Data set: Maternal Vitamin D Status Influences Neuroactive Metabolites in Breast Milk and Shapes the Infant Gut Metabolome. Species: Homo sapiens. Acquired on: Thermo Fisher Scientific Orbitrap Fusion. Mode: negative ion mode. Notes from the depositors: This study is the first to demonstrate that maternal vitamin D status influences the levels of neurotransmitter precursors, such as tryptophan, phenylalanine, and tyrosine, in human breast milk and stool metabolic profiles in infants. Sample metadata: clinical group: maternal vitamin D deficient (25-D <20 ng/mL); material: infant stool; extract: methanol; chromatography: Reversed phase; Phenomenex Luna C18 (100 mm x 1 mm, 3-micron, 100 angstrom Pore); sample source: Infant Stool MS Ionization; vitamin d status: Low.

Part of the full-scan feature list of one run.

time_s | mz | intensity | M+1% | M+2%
812 | 177.0404 | 2.9e4 | - | -
814 | 144.0666 | 6.8e4 | - | -
814 | 188.0353 | 2.3e4 | - | -
814 | 121.0294 | 4.6e4 | - | -
815 | 145.0506 | 5.1e4 | - | -
815 | 503.2797 | 1.8e4 | - | -
816 | 112.9855 | 6.1e4 | - | -
817 | 117.9286 | 4.5e4 | - | -
817 | 176.8433 | 1.5e4 | - | -
818 | 129.0557 | 9.7e4 | - | -
818 | 262.1119 | 3.0e4 | - | -
818 | 184.9843 | 2.5e4 | - | -
819 | 230.9961 | 1.5e4 | - | -
819 | 144.0666 | 6.9e4 | - | -
819 | 275.9937 | 6.2e4 | - | -
819 | 275.1039 | 2.2e4 | 18 | -
820 | 121.0294 | 7.9e4 | - | -
820 | 208.0615 | 1.7e4 | - | -
820 | 202.0714 | 2.0e4 | - | -
821 | 165.0193 | 5.8e4 | - | -
822 | 129.0557 | 9.6e4 | - | -
822 | 172.0979 | 4.7e4 | - | -
823 | 117.0192 | 6.0e4 | - | -
824 | 145.0506 | 4.9e4 | - | -
825 | 117.9286 | 4.9e4 | - | -
826 | 203.0924 | 2.8e4 | - | -
826 | 318.0040 | 2.2e4 | - | -
826 | 161.0456 | 2.1e4 | - | -
826 | 144.0666 | 7.0e4 | - | -
826 | 174.9561 | 6.0e4 | - | -
826 | 121.0294 | 5.5e4 | - | -
826 | 427.2335 | 2.2e4 | 31 | -
827 | 165.0193 | 6.8e4 | 13 | -
827 | 202.0715 | 2.3e4 | - | -
828 | 117.0192 | 5.4e4 | 6 | -
829 | 117.9286 | 4.7e4 | - | -
830 | 146.9233 | 1.9e4 | - | -
832 | 121.0294 | 4.9e4 | - | -
832 | 202.0715 | 2.1e4 | - | -
833 | 317.1140 | 1.2e5 | 16 | -
833 | 144.0666 | 6.8e4 | - | -
833 | 327.9884 | 5.8e4 | 15 | -
833 | 282.9911 | 2.2e4 | - | -
834 | 202.0714 | 1.8e4 | - | -
834 | 139.0764 | 5.7e4 | - | -
835 | 251.0538 | 1.6e4 | - | -
836 | 144.0666 | 6.7e4 | - | -
838 | 129.0557 | 9.6e4 | - | -
839 | 117.0192 | 5.5e4 | - | -
839 | 189.0768 | 3.2e4 | 14 | -
839 | 179.0350 | 1.5e4 | - | -
839 | 461.2690 | 1.9e4 | - | -
841 | 493.1464 | 4.5e4 | 27 | -
842 | 202.0713 | 1.6e4 | - | -
842 | 112.9855 | 6.3e4 | - | -
843 | 224.0564 | 3.2e4 | - | -
844 | 202.0855 | 1.6e4 | - | -
844 | 174.9561 | 6.1e4 | - | -
845 | 145.0506 | 4.4e4 | - | -
845 | 117.9286 | 4.7e4 | - | -
845 | 121.0294 | 3.7e4 | - | -
847 | 145.0506 | 4.0e4 | - | -
847 | 283.1550 | 3.4e4 | 15 | -
847 | 485.2690 | 2.2e4 | 29 | -
847 | 245.1395 | 1.6e4 | - | -
848 | 117.0192 | 6.0e4 | - | -
848 | 341.9990 | 3.4e4 | - | -
848 | 202.0714 | 1.8e4 | - | -
848 | 331.9704 | 1.7e4 | - | -
849 | 144.0666 | 7.1e4 | - | -
850 | 509.2691 | 1.1e5 | 27 | 6
850 | 428.2110 | 3.8e4 | 20 | -
850 | 206.0822 | 3.9e4 | - | -
850 | 102.9486 | 3.2e4 | - | -
851 | 132.8678 | 9.4e4 | - | -
851 | 134.8660 | 2.5e4 | - | -
851 | 136.8631 | 2.4e4 | - | -
851 | 320.8860 | 1.7e4 | - | -
851 | 482.7890 | 5.7e4 | - | -
851 | 146.9234 | 5.3e4 | - | -
851 | 188.9331 | 4.7e4 | - | -
851 | 340.8540 | 4.7e4 | - | -
851 | 134.8649 | 4.5e4 | - | -
851 | 334.8631 | 4.4e4 | - | -
851 | 123.9464 | 4.4e4 | - | -
851 | 453.7861 | 3.8e4 | - | -
851 | 484.7894 | 3.2e4 | - | -
851 | 264.9805 | 3.2e4 | - | -
851 | 308.8637 | 3.1e4 | - | -
851 | 240.9109 | 2.7e4 | - | -
851 | 305.8605 | 2.6e4 | - | -
851 | 144.9433 | 2.4e4 | - | -
851 | 194.9243 | 2.4e4 | - | -
851 | 258.9160 | 2.0e4 | - | -
851 | 290.8537 | 2.0e4 | - | -
851 | 452.9606 | 1.9e4 | - | -
851 | 326.8297 | 1.9e4 | - | -
851 | 455.7866 | 1.9e4 | - | -
851 | 335.8616 | 1.8e4 | - | -
851 | 189.9315 | 1.8e4 | - | -
